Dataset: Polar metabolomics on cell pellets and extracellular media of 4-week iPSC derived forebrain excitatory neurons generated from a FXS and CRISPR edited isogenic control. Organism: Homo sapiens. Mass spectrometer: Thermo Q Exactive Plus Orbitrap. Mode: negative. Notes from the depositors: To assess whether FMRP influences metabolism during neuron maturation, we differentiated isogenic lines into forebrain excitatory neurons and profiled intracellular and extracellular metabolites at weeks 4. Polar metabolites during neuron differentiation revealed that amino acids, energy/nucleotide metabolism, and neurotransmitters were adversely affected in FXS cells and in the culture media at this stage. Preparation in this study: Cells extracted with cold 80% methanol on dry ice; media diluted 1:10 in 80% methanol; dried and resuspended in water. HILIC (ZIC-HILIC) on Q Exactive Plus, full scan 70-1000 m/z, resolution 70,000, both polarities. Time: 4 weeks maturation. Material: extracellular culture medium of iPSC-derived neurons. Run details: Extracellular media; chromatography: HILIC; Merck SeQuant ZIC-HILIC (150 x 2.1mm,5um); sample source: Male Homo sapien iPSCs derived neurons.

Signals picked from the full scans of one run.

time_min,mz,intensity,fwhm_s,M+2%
5.01,117.020,7.6e5,6,-
5.01,164.046,7.5e5,7,-
5.01,183.067,7.1e5,7,-
5.01,174.078,6.8e5,7,-
5.01,174.066,6.7e5,7,-
5.01,228.089,6.7e5,5,-
5.01,164.082,6.3e5,7,-
5.01,203.093,5.7e5,7,-
5.01,135.067,5.6e5,7,-
5.01,178.061,5.5e5,7,-
5.01,188.057,5.2e5,7,-
5.01,200.057,5.1e5,7,-
5.01,158.071,5.1e5,9,-
5.01,155.035,5.1e5,7,-
5.01,230.105,4.8e5,5,-
5.01,199.073,4.7e5,9,-
5.01,205.073,4.7e5,7,-
5.01,162.030,4.6e5,7,-
5.01,143.035,4.6e5,7,-
5.01,237.089,4.6e5,5,-
5.01,211.073,4.5e5,7,-
5.01,158.035,4.5e5,9,-
5.01,76.987,4.4e5,9,-
5.01,185.046,4.4e5,7,-
5.01,160.062,4.3e5,10,-
5.01,226.073,4.3e5,4,-
5.01,243.100,4.2e5,4,-
5.01,179.057,4.1e5,7,-
5.01,193.072,4.1e5,7,-
5.01,241.084,4.1e5,6,-
5.01,151.062,4.0e5,7,-
5.01,176.057,4.0e5,7,-
5.01,255.100,3.9e5,6,-
5.01,239.105,3.8e5,5,-
5.01,229.084,3.8e5,5,-
5.01,232.084,3.6e5,6,-
5.01,177.041,3.4e5,9,-
5.01,203.057,3.4e5,10,-
5.01,117.045,3.4e5,7,-
5.01,227.105,3.4e5,6,26
5.01,137.046,3.3e5,9,-
5.01,251.106,3.3e5,10,5
5.01,217.073,3.2e5,10,-
5.01,224.094,3.1e5,4,-
5.01,100.998,3.1e5,9,-
5.01,242.105,3.1e5,5,-
5.01,240.089,3.0e5,5,-
5.01,212.057,3.0e5,7,-
5.01,257.116,2.8e5,5,-
5.01,220.084,2.8e5,3,-
5.01,137.071,2.7e5,7,-
5.01,126.030,2.7e5,7,-
5.01,219.088,2.6e5,7,-
5.01,267.100,2.5e5,6,-
5.01,207.088,2.5e5,7,-
5.01,213.078,2.5e5,10,-
5.01,215.093,2.4e5,7,-
5.01,253.085,2.4e5,6,-
5.01,223.073,2.4e5,6,-
5.01,252.100,2.3e5,6,-
5.01,84.019,2.3e5,9,-
5.01,226.109,2.2e5,4,-
5.01,282.111,2.2e5,6,-
5.01,239.069,2.1e5,4,-
5.01,278.116,2.1e5,4,-
5.01,244.084,2.1e5,6,-
5.01,264.101,2.1e5,6,14
5.01,230.068,2.1e5,7,-
5.01,246.100,2.1e5,6,-
5.01,96.044,1.9e5,9,-
5.01,270.111,1.9e5,5,-
5.01,269.116,1.9e5,7,-
5.01,266.116,1.8e5,7,-
5.01,241.120,1.8e5,4,-
5.01,249.089,1.8e5,6,-
5.01,242.068,1.7e5,5,-
5.01,273.111,1.7e5,6,-
5.01,222.078,1.6e5,7,-
5.01,271.095,1.6e5,6,-
5.01,153.066,1.6e5,7,-
5.01,296.127,1.6e5,6,-
5.01,259.095,1.6e5,6,-
5.01,227.068,1.6e5,6,-
5.01,231.100,1.6e5,6,-
5.01,253.121,1.6e5,7,-
5.01,240.100,1.5e5,6,-
5.01,224.058,1.5e5,4,-
5.01,284.127,1.5e5,4,-
5.01,226.084,1.5e5,6,-
5.01,238.085,1.5e5,6,-
5.01,221.068,1.4e5,6,-
5.01,283.095,1.4e5,6,-
5.01,235.074,1.4e5,5,-
5.01,265.121,1.4e5,6,-
5.01,244.120,1.4e5,5,-
5.01,258.100,1.4e5,7,-
5.01,256.084,1.3e5,6,-
5.01,199.098,1.3e5,7,-
5.01,260.115,1.3e5,4,-
5.01,238.073,1.3e5,7,-
5.01,254.105,1.3e5,7,-
5.01,231.088,1.3e5,9,-
5.01,281.116,1.2e5,7,-
5.01,276.100,1.2e5,6,-
5.01,268.096,1.2e5,7,-
5.01,234.100,1.2e5,9,-
5.01,292.096,1.2e5,4,-
5.01,250.085,1.1e5,6,-
5.01,308.127,1.1e5,6,-
5.01,252.089,1.1e5,4,-
5.01,292.132,1.1e5,6,-
5.01,247.084,1.0e5,6,-
5.01,245.116,1.0e5,7,-
5.01,261.111,1.0e5,4,-
5.01,236.105,1.0e5,30,-
5.01,298.106,1.0e5,6,-
5.01,256.095,1.0e5,6,-
5.01,294.111,1.0e5,7,-
5.01,246.063,1.0e5,4,-
5.01,271.132,9.8e4,7,-
5.03,322.092,3.3e5,11,-
5.05,117.019,3.6e5,4,-
5.05,91.039,3.4e5,20,-
5.05,220.084,1.4e5,3,-
5.05,350.028,1.2e5,11,-
5.08,87.044,6.6e5,143,-
5.08,194.905,1.0e5,10,-
5.10,270.976,6.4e5,9,-
5.10,288.986,5.7e5,7,-
5.10,154.946,3.4e5,66,-
5.10,157.012,2.6e5,11,-
5.10,71.012,1.5e5,21,-
5.10,192.997,1.5e5,11,-
5.10,135.970,1.2e5,29,-
5.10,173.957,1.2e5,11,-
5.10,251.071,3.0e5,13,-
5.10,269.979,1.5e5,9,-
5.10,287.990,1.3e5,8,-
5.12,115.020,1.5e5,11,-
5.12,116.927,1.3e5,13,-
5.15,136.051,7.2e5,10,-
5.15,108.019,3.1e5,7,-
5.15,225.089,1.9e5,4,-
5.15,146.054,1.5e5,4,-
5.15,221.012,1.2e5,8,-
5.17,91.027,5.7e5,14,-
5.17,88.996,2.6e5,14,-
5.17,162.959,1.6e5,14,-
5.20,249.049,1.8e5,9,-
5.20,100.984,1.4e5,24,-
5.20,317.149,1.2e5,9,-
5.22,148.051,7.4e5,16,-
5.22,178.061,1.2e5,10,-
5.22,158.035,1.1e5,7,-
5.22,143.035,1.0e5,11,-
5.24,123.055,6.5e5,14,-
5.24,94.003,2.6e5,6,-
5.24,130.080,1.2e5,10,-
5.24,132.019,1.1e5,11,-
5.24,137.046,1.1e5,4,-
5.27,215.064,2.5e5,9,-
5.27,283.164,1.7e5,8,-
5.29,89.026,2.2e5,14,-
5.29,130.081,2.0e5,7,-
5.29,313.931,1.7e5,13,-
5.29,209.949,1.1e5,7,-
5.29,215.009,1.1e5,26,-
5.32,235.953,2.7e5,11,-
5.32,130.090,1.9e5,10,-
5.32,219.077,1.7e5,11,-
5.34,322.069,5.9e5,5,-
5.34,122.071,1.1e5,20,-
5.34,299.066,1.9e5,6,-
5.36,94.003,1.4e5,6,-
5.36,76.003,1.2e5,6,-
5.36,132.019,1.2e5,9,-
5.36,76.987,1.0e5,7,-
5.37,489.035,1.4e5,5,20
5.37,519.155,1.3e5,5,-
5.39,116.071,8.7e5,38,-
5.39,419.043,1.1e5,6,-
5.41,467.182,9.7e4,7,-
5.43,130.040,7.1e5,8,-
5.43,105.045,6.8e5,14,-
5.43,129.037,5.8e5,4,-
5.43,121.028,5.2e5,6,-
5.43,137.071,1.1e5,4,-
5.46,89.013,2.4e5,8,-
5.46,184.062,2.0e5,11,-
5.48,196.062,1.8e5,8,-
5.48,135.019,1.3e5,8,-
5.48,158.071,1.3e5,6,-
5.48,92.032,1.3e5,7,-
5.48,78.966,9.7e4,4,-
5.49,225.089,4.9e5,3,-
5.49,251.071,3.2e5,3,-
5.49,243.100,2.7e5,3,-
5.49,228.089,2.5e5,3,-
5.49,224.094,1.3e5,3,-
5.51,237.115,8.9e5,17,-
5.51,236.972,6.5e5,3,-
5.51,237.206,5.9e5,7,-
5.53,237.072,7.6e5,15,-
5.53,299.092,7.2e5,14,-
5.53,267.073,1.0e5,7,-
5.53,236.975,9.1e5,10,-
5.55,237.068,8.4e5,11,-
5.55,173.082,8.4e5,6,-
5.55,135.055,6.5e5,4,-
5.55,79.953,5.2e5,13,-
5.55,193.065,4.3e5,4,-
5.55,238.107,2.1e5,15,-
5.55,119.034,1.1e5,6,-
5.58,76.969,8.5e5,89,-
5.58,93.970,2.6e5,13,-
5.58,713.291,2.4e5,14,-
5.58,240.084,1.7e5,11,-
5.60,137.103,3.9e5,17,-
5.60,133.065,1.5e5,100,-
5.60,475.219,1.7e5,7,-
5.62,130.096,7.6e5,7,-
5.62,237.062,7.3e5,3,-
5.62,130.134,5.6e5,10,-
5.62,475.164,4.8e5,10,-
5.62,130.075,4.3e5,6,-
5.62,236.970,4.2e5,7,-
5.62,128.081,1.0e5,10,-
5.65,237.065,8.7e5,13,-
5.65,91.029,8.2e5,6,-
5.65,128.071,3.2e5,67,-
5.69,80.964,5.1e5,6,-
5.69,149.046,4.0e5,6,-
5.69,121.028,4.0e5,16,-
5.69,237.128,3.5e5,10,-
5.69,130.100,3.0e5,11,-
5.69,96.055,1.6e5,6,-
5.72,131.035,8.0e5,7,-
5.72,171.067,6.2e5,6,-
5.72,134.035,5.8e5,6,-
5.72,121.051,5.5e5,10,-
5.72,122.035,4.8e5,6,-
5.72,130.076,3.6e5,10,-
5.72,146.071,3.1e5,8,-
5.72,130.078,2.6e5,4,-
5.72,93.008,2.2e5,8,-
5.72,116.024,1.5e5,6,-
5.72,237.061,1.2e5,4,-
5.74,118.040,6.8e5,6,-
5.74,130.040,6.4e5,7,-
5.74,159.067,6.2e5,6,-
5.74,157.051,6.2e5,6,-
5.74,175.062,4.1e5,6,-
5.74,90.008,3.5e5,7,-
5.74,133.040,2.4e5,6,-
5.74,203.092,2.3e5,8,-
5.74,225.089,2.2e5,3,-
5.74,119.024,1.6e5,6,-
5.74,183.067,1.5e5,6,-
5.74,228.089,1.2e5,6,-
5.74,89.013,1.2e5,6,-
5.74,165.074,1.2e5,18,-
5.74,155.035,1.2e5,6,-
5.74,253.217,1.1e5,13,-
5.74,178.061,1.0e5,6,-
5.74,224.094,9.9e4,3,-
5.76,237.207,1.9e5,7,-
5.76,154.057,1.9e5,11,-
5.76,130.103,1.1e5,7,-
5.79,116.049,5.4e5,14,-
5.79,150.039,2.7e5,13,-
5.79,144.029,1.6e5,10,-
5.79,204.079,1.5e5,13,-
5.79,423.156,1.1e5,10,-
5.79,83.012,1.0e5,40,-
5.79,159.092,1.0e5,10,-
5.79,513.147,2.0e5,10,16
5.81,458.201,2.4e5,12,-
5.81,757.254,1.3e5,9,-
5.81,419.043,1.9e5,8,-
5.83,176.002,4.1e5,11,-
5.83,142.065,1.9e5,14,-
5.83,186.055,1.1e5,16,-
5.86,448.180,2.5e5,24,-
5.86,114.018,1.8e5,6,-
5.86,407.173,1.0e5,7,-
5.86,463.164,7.1e5,10,-
5.86,489.035,3.4e5,10,-
5.86,689.237,1.3e5,7,-
5.88,146.045,7.0e5,13,-
5.88,377.048,2.0e5,10,-
5.88,116.034,1.7e5,29,-
5.88,124.990,1.4e5,10,-
5.88,239.140,1.2e5,36,-
5.88,375.135,1.0e5,10,-
5.89,429.155,3.4e5,10,-
5.89,322.069,2.3e5,11,-
5.89,414.171,9.8e4,12,-
5.91,121.040,7.9e5,30,-
5.91,144.045,6.4e5,14,-
5.91,225.089,3.9e5,5,-
5.91,117.020,3.7e5,6,-
5.91,203.092,3.2e5,9,-
5.91,228.089,2.8e5,5,-
5.91,243.100,2.6e5,4,-
5.91,255.100,2.3e5,3,-
5.91,239.105,2.2e5,5,-
5.91,226.073,1.9e5,3,-
5.91,241.084,1.9e5,6,-
5.91,229.084,1.8e5,5,-
5.91,251.105,1.8e5,6,-
5.91,224.094,1.7e5,5,-
5.91,172.070,1.7e5,6,-
5.91,217.073,1.6e5,6,-
5.91,223.074,1.6e5,4,-
5.91,267.100,1.5e5,4,-
5.91,157.076,1.5e5,16,-
5.91,257.116,1.5e5,5,-
5.91,253.085,1.5e5,5,-
5.91,147.055,1.5e5,27,-
5.91,121.059,1.4e5,6,-
5.91,230.068,1.4e5,4,-
5.91,227.105,1.4e5,4,-
5.91,246.099,1.4e5,3,-
5.91,269.116,1.4e5,6,-
5.91,197.083,1.3e5,6,-
5.91,244.084,1.3e5,4,-
5.91,187.073,1.2e5,6,-
5.91,266.116,1.2e5,6,-
5.91,264.101,1.2e5,4,-
5.91,252.100,1.2e5,5,-
5.91,281.116,1.2e5,6,-
5.91,188.082,1.1e5,4,-
5.91,294.111,1.1e5,6,-
5.91,278.116,1.1e5,6,-
5.91,271.095,1.1e5,6,-
5.91,227.068,1.0e5,6,-
5.91,231.088,1.0e5,4,-
5.91,222.078,9.9e4,6,-
5.91,253.121,9.9e4,6,-
5.93,137.035,8.7e5,14,-
5.93,158.060,3.7e5,20,-
5.93,93.045,3.3e5,13,-
5.93,322.009,9.9e4,10,-
5.95,225.064,5.3e5,16,-
5.95,119.034,1.4e5,14,-
5.95,100.998,1.2e5,7,-
5.98,115.075,5.3e5,74,-
5.98,265.057,1.6e5,16,-
5.98,146.024,1.5e5,90,-
5.98,256.094,1.2e5,12,-
5.98,194.905,1.1e5,24,-
6.00,80.964,6.5e5,30,-
6.00,111.055,5.7e5,19,-
6.00,94.003,4.0e5,7,-
6.00,76.003,3.6e5,9,-
6.00,117.020,2.9e5,7,-
6.00,104.024,2.3e5,9,-
6.00,76.987,2.1e5,6,-
6.00,115.014,1.7e5,16,-
6.00,79.029,1.6e5,12,-
6.00,130.091,1.5e5,16,-
6.00,143.070,1.5e5,53,-
6.00,242.078,1.5e5,13,-
6.00,84.027,1.3e5,19,-
6.00,299.066,1.2e5,19,-
6.00,72.992,1.0e5,13,-
6.00,168.041,9.7e4,10,-
6.03,182.056,1.0e5,19,-
6.12,117.019,2.2e5,6,-
6.15,243.062,3.4e5,12,-
6.15,263.077,2.8e5,12,-
6.15,305.032,1.3e5,21,-
6.17,215.067,2.0e5,17,-
6.17,228.932,1.5e5,13,-
6.17,117.019,1.2e5,6,-
6.19,93.033,4.6e5,20,-
6.19,162.959,2.3e5,22,-
6.19,171.040,1.1e5,19,-
6.22,90.970,1.0e5,37,-
6.22,194.939,9.8e4,20,-
6.24,129.018,1.8e5,13,-
6.24,116.927,1.4e5,83,-
6.24,115.058,1.1e5,42,-
6.27,154.086,1.4e5,29,-
6.27,191.019,1.3e5,12,-
6.27,130.091,1.0e5,6,-
6.29,80.964,6.1e5,7,-
6.29,228.089,3.9e5,3,-
6.29,117.019,2.8e5,7,-
6.29,243.100,2.6e5,3,-
6.29,239.105,2.5e5,3,-
6.29,255.100,2.5e5,3,-
6.29,242.105,2.0e5,3,-
6.29,229.084,1.9e5,3,-
6.29,227.105,1.7e5,4,-
6.29,230.068,1.6e5,3,-
6.29,224.094,1.6e5,6,-
6.29,269.116,1.4e5,3,-
6.29,257.116,1.4e5,3,-
6.29,252.100,1.4e5,7,-
